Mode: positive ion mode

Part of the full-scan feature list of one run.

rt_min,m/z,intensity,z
17.47,571.484,2.8e1,-
17.47,558.506,2.5e1,-
17.47,724.658,1.8e1,-
17.47,679.728,1.6e1,-
17.47,171.182,1.3e1,-
17.47,499.517,1.2e1,-
17.48,615.567,3.9e1,-
17.48,508.483,3.2e1,-
17.48,521.482,3.0e1,-
17.48,511.506,2.2e1,-
17.48,734.758,1.7e1,-
17.48,1056.908,1.5e1,-
17.49,666.668,4.9e1,-
17.49,586.535,3.5e1,-
17.49,686.659,3.3e1,-
17.49,527.531,2.3e1,-
17.49,760.743,1.9e1,-
17.49,215.137,1.7e1,-
17.49,436.376,1.2e1,-
17.50,526.535,4.2e1,-
17.50,546.500,2.9e1,-
17.50,339.355,1.4e1,-
17.50,111.020,9.1e0,-
17.50,601.545,4.3e1,-
17.50,146.982,3.6e1,-
17.50,597.617,3.0e1,-
17.50,659.643,2.6e1,-
17.50,136.027,2.0e1,-
17.50,481.446,1.8e1,-
17.50,514.538,1.6e1,-
17.51,524.514,4.8e1,-
17.51,635.616,4.8e1,-
17.51,613.560,3.8e1,-
17.51,553.553,3.8e1,-
17.51,585.522,3.0e1,-
17.51,495.465,2.5e1,-
17.52,617.580,4.5e1,-
17.52,628.572,4.1e1,-
17.52,561.504,3.3e1,-
17.52,525.521,2.8e1,-
17.52,581.463,1.5e1,-
17.53,602.565,5.0e1,-
17.53,595.593,3.5e1,-
17.53,693.688,3.4e1,-
17.53,498.502,2.8e1,-
17.53,529.448,1.9e1,-
17.53,493.450,1.7e1,-
17.53,439.391,1.2e1,-
17.54,575.532,4.3e1,-
17.54,182.194,4.0e1,-
17.54,512.529,2.6e1,-
17.54,717.697,2.3e1,-
17.54,748.756,1.8e1,-
17.54,170.102,1.7e1,-
17.54,754.713,1.5e1,-
17.55,603.557,4.1e1,-
17.55,614.567,3.6e1,-
17.55,573.504,3.0e1,-
17.55,572.520,2.7e1,-
17.55,491.440,1.5e1,-
17.55,688.670,4.3e1,-
17.55,520.487,3.1e1,-
17.55,597.499,2.3e1,-
17.55,259.158,1.2e1,-
17.56,574.533,4.3e1,-
17.56,535.496,4.2e1,-
17.56,546.506,3.3e1,-
17.56,682.645,3.1e1,-
17.56,545.466,2.9e1,-
17.56,102.087,2.2e1,-
17.56,753.634,9.1e0,-
17.57,567.553,4.6e1,-
17.57,644.600,4.4e1,-
17.57,217.113,3.1e1,-
17.57,112.088,3.1e1,-
17.57,774.781,1.6e1,-
17.58,413.275,2.5e1,-
17.58,170.099,1.0e1,-
17.58,450.404,7.6e0,-
17.59,587.524,3.5e1,-
17.60,522.506,4.2e1,-
17.60,692.712,3.9e1,-
17.60,625.636,3.2e1,-
17.60,518.472,2.6e1,-
17.60,543.468,2.2e1,-
17.60,781.179,1.4e1,-
17.61,141.141,4.1e1,-
17.61,524.522,3.8e1,-
17.61,535.492,2.9e1,-
17.61,508.483,2.9e1,-
17.61,513.518,1.3e1,-
17.61,526.523,4.4e1,-
17.61,495.473,2.4e1,-
17.61,719.672,2.4e1,-
17.61,699.641,1.9e1,-
17.61,484.474,1.8e1,-
17.61,112.092,1.5e1,-
17.62,744.727,4.1e1,-
17.62,728.697,3.4e1,-
17.62,559.505,3.1e1,-
17.62,544.480,2.4e1,-
17.62,509.487,2.3e1,-
17.62,766.727,2.0e1,-
17.62,697.646,1.9e1,-
17.62,1079.884,1.3e1,-
17.63,617.577,4.5e1,-
17.63,628.582,3.1e1,-
17.63,449.379,1.6e1,-
17.64,581.581,4.7e1,-
17.64,621.620,4.6e1,-
17.64,538.540,4.2e1,-
17.64,651.653,2.9e1,-
17.64,1143.994,2.4e1,-
17.64,469.934,2.2e1,-
17.64,517.447,2.1e1,-
17.64,519.473,2.0e1,-
17.64,605.899,1.6e1,-
17.65,642.589,4.5e1,-
17.65,629.570,4.4e1,-
17.65,633.609,4.4e1,-
17.65,601.545,4.3e1,-
17.65,686.638,4.2e1,-
17.65,553.545,4.0e1,-
17.65,659.623,3.9e1,-
17.65,1077.878,2.7e1,-
17.65,732.726,2.1e1,-
17.65,729.688,1.6e1,-
17.66,522.493,3.6e1,-
17.66,401.938,2.4e1,-
17.66,1078.895,2.0e1,-
17.66,443.331,1.8e1,-
17.66,701.691,1.5e1,-
17.66,554.557,5.0e1,-
17.66,694.680,4.6e1,-
17.66,623.635,3.7e1,-
17.66,684.637,3.3e1,-
17.66,531.457,3.1e1,-
17.66,129.990,2.8e1,-
17.66,583.485,2.0e1,-
17.66,504.445,1.8e1,-
17.66,102.088,1.8e1,-
17.66,751.531,1.2e1,-
17.66,841.802,1.1e1,-
17.67,510.499,3.8e1,-
17.67,700.661,3.7e1,-
17.67,671.624,2.7e1,-
17.67,695.633,2.3e1,-
17.67,243.951,1.3e1,-
17.68,570.607,3.5e1,-
17.68,1100.970,2.5e1,-
17.68,558.509,2.1e1,-
17.68,742.706,2.1e1,-
17.69,599.524,3.9e1,-
17.69,684.627,3.5e1,-
17.69,643.587,3.4e1,-
17.69,273.170,3.1e1,-
17.69,519.463,2.9e1,-
17.69,491.435,2.6e1,-
17.69,480.452,2.4e1,-
17.69,506.454,2.4e1,-
17.69,1087.978,2.0e1,-
17.69,468.456,1.3e1,-
17.70,626.659,3.6e1,-
17.70,1078.917,2.3e1,-
17.71,668.652,4.7e1,-
17.71,589.547,4.3e1,-
17.71,265.970,4.3e1,-
17.71,702.689,3.9e1,-
17.71,512.518,3.0e1,-
17.71,493.465,2.3e1,-
17.71,393.307,1.4e1,-
17.72,609.472,4.2e1,-
17.72,583.600,4.2e1,-
17.72,573.504,3.7e1,-
17.72,528.541,2.1e1,-
17.72,563.530,4.8e1,-
17.72,647.616,4.1e1,-
17.72,560.514,4.0e1,-
17.72,613.556,3.4e1,-
17.72,558.500,3.3e1,-
17.72,507.459,2.9e1,-
17.72,531.476,2.9e1,-
17.73,588.538,4.8e1,-
17.73,649.648,4.6e1,-
17.73,641.570,3.3e1,-
17.74,536.512,4.8e1,-
17.74,690.676,4.8e1,-
17.74,663.645,4.7e1,-
17.74,718.712,4.2e1,-
17.74,661.634,4.1e1,-
17.74,511.505,2.6e1,-
17.74,197.983,1.8e1,-
17.74,147.936,1.1e1,-
17.75,587.520,4.8e1,-
17.75,338.346,4.7e1,-
17.75,614.565,4.3e1,-
17.75,559.491,3.9e1,-
17.75,520.481,3.4e1,-
17.75,544.482,2.3e1,-
17.75,493.443,2.2e1,-
